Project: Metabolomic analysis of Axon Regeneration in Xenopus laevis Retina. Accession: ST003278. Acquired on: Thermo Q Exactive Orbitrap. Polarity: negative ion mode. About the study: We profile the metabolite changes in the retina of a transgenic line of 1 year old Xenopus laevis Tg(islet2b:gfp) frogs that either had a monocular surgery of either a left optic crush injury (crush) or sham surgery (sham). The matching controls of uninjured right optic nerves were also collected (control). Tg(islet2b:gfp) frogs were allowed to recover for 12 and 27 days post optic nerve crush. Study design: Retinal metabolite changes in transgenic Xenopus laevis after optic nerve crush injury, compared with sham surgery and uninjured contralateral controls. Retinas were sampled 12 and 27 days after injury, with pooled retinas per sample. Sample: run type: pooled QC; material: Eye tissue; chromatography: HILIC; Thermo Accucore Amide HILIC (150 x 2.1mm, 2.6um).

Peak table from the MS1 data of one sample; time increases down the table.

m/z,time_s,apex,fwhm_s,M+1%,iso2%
245.752,90,8.2e3,10,-,-
256.050,90,7.6e3,26,-,-
173.084,90,7.5e3,19,-,-
159.844,90,7.4e3,17,-,-
188.861,90,6.9e3,7,-,-
198.040,90,6.6e3,7,-,-
316.948,90,6.4e3,22,-,-
334.088,90,6.3e3,11,-,-
224.971,90,6.2e3,15,-,-
195.782,90,6.1e3,15,-,-
291.741,90,6.0e3,10,-,-
157.862,90,5.3e3,17,-,-
195.821,90,5.2e3,12,-,-
326.188,90,4.7e3,33,-,-
211.831,90,4.5e3,13,-,-
150.002,90,4.5e3,15,-,-
195.799,90,4.5e3,9,-,-
195.737,90,4.5e3,23,-,-
160.007,90,3.4e3,17,-,-
288.087,90,3.4e3,32,-,-
219.855,90,2.9e3,13,-,-
221.852,90,2.4e3,8,-,-
87.721,90,2.4e3,32,-,-
253.827,90,1.9e3,14,-,-
87.726,90,1.6e3,17,-,-
112.992,90,1.5e3,11,-,-
300.001,90,1.4e3,10,-,-
87.725,90,1.4e3,30,-,-
172.910,90,1.4e3,13,-,-
197.799,92,5.4e3,9,-,-
91.000,92,3.9e3,43,-,-
199.729,92,2.2e3,20,-,-
789.483,94,2.4e3,24,-,-
91.876,94,1.6e3,19,-,-
82.971,96,1.6e4,9,-,-
240.902,98,2.4e4,17,-,-
207.918,98,2.4e4,10,-,-
143.864,98,2.3e4,10,-,-
188.894,98,2.2e4,10,-,-
105.959,98,2.0e4,35,-,-
206.012,98,1.9e4,35,-,-
180.899,98,1.9e4,10,-,-
210.867,98,1.9e4,10,-,-
311.169,98,1.8e4,33,-,-
213.883,98,1.8e4,19,-,-
128.959,98,1.8e4,10,-,-
248.960,98,1.6e4,10,-,-
122.893,98,1.4e4,10,-,-
176.817,98,1.3e4,17,-,-
213.916,98,1.3e4,10,-,-
232.763,98,1.3e4,10,-,-
215.877,98,1.2e4,10,-,-
123.901,98,1.2e4,10,-,-
195.906,98,1.2e4,8,-,-
230.766,98,1.2e4,10,-,-
146.938,98,1.2e4,12,-,-
189.931,98,1.1e4,10,-,-
199.886,98,1.0e4,10,-,-
247.810,98,1.0e4,10,-,-
234.761,98,9.7e3,12,-,-
159.886,98,8.8e3,12,-,-
197.963,98,8.3e3,20,-,-
161.849,98,8.1e3,19,-,-
218.881,98,7.7e3,10,-,-
242.896,98,7.6e3,12,-,-
166.004,98,7.1e3,28,-,-
265.877,98,6.8e3,8,-,-
180.876,98,6.5e3,17,-,-
305.963,98,6.3e3,19,-,-
170.883,98,6.1e3,10,-,-
188.858,98,5.8e3,10,-,-
163.846,98,5.7e3,20,-,-
316.948,98,5.7e3,10,-,-
235.926,98,5.7e3,12,-,-
215.868,98,5.5e3,14,-,-
362.237,98,4.8e3,28,-,-
233.808,98,4.6e3,10,-,-
125.899,98,4.5e3,10,-,-
172.082,98,4.1e3,22,-,-
153.899,98,4.0e3,10,-,-
145.949,98,3.8e3,20,-,-
112.953,98,3.7e3,35,-,-
145.861,98,3.6e3,8,-,-
247.892,98,3.5e3,17,-,-
196.892,98,3.4e3,10,-,-
182.874,98,3.3e3,22,-,-
206.840,98,3.2e3,20,-,-
210.884,98,3.2e3,14,-,-
112.972,98,3.1e3,26,-,-
146.907,98,3.0e3,16,-,-
231.810,98,3.0e3,19,-,-
217.865,98,2.9e3,35,-,-
512.296,98,2.8e3,41,-,-
163.872,98,2.8e3,12,-,-
90.979,98,2.5e3,26,-,-
217.874,98,2.2e3,14,-,-
162.902,98,1.7e3,31,-,-
138.005,101,1.8e4,14,-,-
251.846,101,1.8e4,12,-,-
220.834,101,1.8e4,16,-,-
199.799,101,1.6e4,10,-,-
309.102,101,1.2e4,26,18,-
176.836,101,9.4e3,14,-,-
339.200,101,9.4e3,33,-,-
287.078,101,8.7e3,19,-,-
232.859,101,7.7e3,16,-,-
498.280,101,7.5e3,14,47,-
438.244,101,6.7e3,14,-,-
342.120,101,6.5e3,14,-,-
178.833,101,6.4e3,19,-,-
307.961,101,6.3e3,17,-,-
234.856,101,5.9e3,14,-,-
236.005,101,5.8e3,10,-,-
332.123,101,5.2e3,19,-,-
197.778,101,5.0e3,30,-,-
484.264,101,4.7e3,17,-,-
195.838,101,4.4e3,24,-,-
197.834,101,4.3e3,39,-,-
228.846,101,4.1e3,14,-,-
284.071,101,3.4e3,33,-,-
165.902,101,3.2e3,20,-,-
360.222,101,3.1e3,27,-,-
434.237,101,3.0e3,35,-,-
437.222,101,3.0e3,34,-,-
253.843,101,3.0e3,10,-,-
718.349,101,2.9e3,31,-,-
264.009,101,2.7e3,12,-,-
388.253,101,2.7e3,31,-,-
315.116,101,2.6e3,26,-,-
301.100,101,2.6e3,30,-,-
216.822,101,2.4e3,28,-,-
470.249,101,2.4e3,20,-,-
298.157,101,2.1e3,20,-,-
252.109,101,1.9e3,18,-,-
80.963,101,1.8e3,22,-,-
297.869,101,1.8e3,25,-,-
789.506,101,1.7e3,35,-,-
87.723,101,1.5e3,30,-,-
410.237,101,1.5e3,23,-,-
488.075,103,7.7e3,14,-,-
179.841,103,6.8e3,12,-,-
172.083,103,6.8e3,10,-,-
228.821,103,6.4e3,16,-,-
408.179,103,5.1e3,24,-,-
197.770,103,4.6e3,14,-,-
181.838,103,3.6e3,26,-,-
195.774,103,3.5e3,20,-,-
197.791,103,3.4e3,22,-,-
195.823,103,2.9e3,24,-,-
195.795,103,2.6e3,22,-,-
231.818,103,2.3e3,24,-,-
112.977,103,2.0e3,10,-,-
199.833,103,1.8e3,36,-,-
87.718,103,1.7e3,20,-,-
173.084,105,1.9e4,14,9,-
594.323,105,1.4e4,19,33,-
372.130,105,9.2e3,13,-,-
197.837,105,6.8e3,7,-,-
195.840,105,5.9e3,11,-,-
195.884,105,5.8e3,19,-,-
206.113,105,4.6e3,20,-,-
378.150,105,4.4e3,20,-,-
362.102,105,4.3e3,16,-,-
195.800,105,4.2e3,26,-,-
197.783,105,3.4e3,28,-,-
199.880,105,3.3e3,16,-,-
112.997,105,3.2e3,9,-,-
199.835,105,3.1e3,9,-,-
145.050,105,3.1e3,11,-,-
134.894,105,2.9e3,32,-,-
87.720,105,2.7e3,28,-,-
197.767,105,2.6e3,17,-,-
195.792,105,2.2e3,26,-,-
287.152,105,2.2e3,15,-,-
442.091,105,2.1e3,35,-,-
172.148,105,2.1e3,12,-,-
195.859,105,2.0e3,21,-,-
304.142,105,2.0e3,28,-,-
197.857,105,1.9e3,34,-,-
112.990,105,1.9e3,24,-,-
91.011,105,1.5e3,20,-,-
789.456,105,1.4e3,16,-,-
158.846,108,2.1e4,14,-,-
300.097,108,2.0e4,19,-,-
314.113,108,1.5e4,19,-,-
93.007,108,1.4e4,9,-,-
177.012,108,1.4e4,10,-,-
172.091,108,1.3e4,16,-,-
236.081,108,1.3e4,18,14,-
174.094,108,1.0e4,16,-,-
175.981,108,9.7e3,16,-,-
82.953,108,9.5e3,22,-,-
165.019,108,8.9e3,16,-,-
197.800,108,8.9e3,20,-,-
135.075,108,8.4e3,14,-,-
231.071,108,8.2e3,14,-,-
111.019,108,6.9e3,10,-,-
197.882,108,6.8e3,19,-,-
281.126,108,6.5e3,16,-,-
264.136,108,5.9e3,16,-,-
